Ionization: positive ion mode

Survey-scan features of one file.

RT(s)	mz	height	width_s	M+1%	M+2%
391	101.951	8.7e3	1	-	-
391	316.932	3.9e3	2	-	-
391	453.157	3.2e3	5	-	-
391	319.191	2.8e3	3	-	-
391	77.038	2.6e3	1	-	-
391	199.944	2.2e3	2	-	-
391	426.566	5.4e3	2	-	-
391	400.305	5.4e3	13	-	-
391	151.035	5.3e3	23	-	-
391	572.371	9.2e3	3	31	-
391	229.143	3.1e3	2	-	-
392	259.631	4.8e3	4	-	-
392	305.663	2.7e3	3	39	-
392	219.896	2.5e3	12	-	-
392	176.553	2.1e3	43	-	-
392	247.891	2.1e3	7	-	-
392	363.319	4.9e3	3	25	-
393	300.991	9.8e3	4	16	12
393	169.042	3.6e3	2	-	-
393	428.334	4.1e3	19	-	-
393	272.933	6.8e3	24	-	-
393	509.299	3.6e3	3	-	-
393	82.014	3.2e3	8	-	-
393	383.406	2.3e3	2	-	-
393	508.303	1.1e4	3	-	-
393	301.140	8.6e3	5	-	-
393	399.175	6.5e3	3	-	-
393	355.068	2.7e3	3	-	-
394	367.284	5.8e3	3	26	-
394	217.104	4.8e3	34	-	-
394	371.099	3.1e3	3	38	-
394	273.630	2.1e3	3	-	-
394	236.999	2.4e3	6	-	-
395	125.085	3.9e3	14	-	-
395	510.355	7.2e3	5	24	-
396	558.317	2.9e3	3	-	-
396	215.924	2.3e3	2	-	-
397	427.304	5.1e3	24	-	-
397	824.535	3.4e3	3	39	-
397	273.917	4.1e3	19	-	-
